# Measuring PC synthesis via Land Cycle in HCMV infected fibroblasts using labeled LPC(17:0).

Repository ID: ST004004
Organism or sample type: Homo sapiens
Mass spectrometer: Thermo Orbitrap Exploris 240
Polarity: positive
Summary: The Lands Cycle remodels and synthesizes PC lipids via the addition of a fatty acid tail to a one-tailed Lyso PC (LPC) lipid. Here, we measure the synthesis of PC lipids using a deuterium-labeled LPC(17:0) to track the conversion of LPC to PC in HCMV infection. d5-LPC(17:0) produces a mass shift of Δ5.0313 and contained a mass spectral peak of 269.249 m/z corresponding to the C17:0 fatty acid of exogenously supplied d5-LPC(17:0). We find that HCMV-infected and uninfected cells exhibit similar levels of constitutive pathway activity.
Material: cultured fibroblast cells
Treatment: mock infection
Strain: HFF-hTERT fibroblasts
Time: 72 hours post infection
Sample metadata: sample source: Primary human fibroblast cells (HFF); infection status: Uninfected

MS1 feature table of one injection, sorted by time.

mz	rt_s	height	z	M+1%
1377.951	95	6.2e4	-	-
714.447	95	5.6e4	-	-
462.645	95	5.4e4	-	-
469.110	96	5.5e5	-	-
848.334	96	1.2e5	-	-
529.111	96	7.8e4	-	-
217.107	96	7.2e4	-	-
508.181	96	6.0e4	-	-
700.470	96	5.7e4	-	-
201.090	96	5.3e4	-	-
514.140	96	4.8e4	-	-
485.084	97	2.7e5	-	-
367.132	97	1.5e5	-	-
836.354	97	7.0e4	-	-
654.491	97	6.9e4	-	-
842.343	97	6.5e4	-	-
1002.242	97	6.5e4	-	-
964.252	97	6.4e4	-	-
1391.928	97	6.3e4	-	-
370.295	97	6.3e4	-	-
962.254	97	5.6e4	-	-
1018.216	97	5.6e4	-	-
1080.170	97	5.6e4	-	-
902.299	97	5.2e4	-	-
356.279	98	2.1e5	-	-
520.169	98	1.4e5	-	-
844.340	98	1.2e5	-	-
1387.934	98	6.8e4	-	-
413.266	98	6.8e4	-	-
529.091	98	6.1e4	-	-
513.117	98	5.5e4	-	-
351.099	98	5.3e4	-	-
1389.931	99	6.9e4	-	-
321.094	99	6.5e4	-	-
1385.937	99	5.5e4	-	-
513.137	100	1.6e5	-	-
420.129	100	1.1e5	-	-
273.167	100	1.1e5	-	-
309.227	100	5.8e4	-	-
331.209	101	6.8e4	-	-
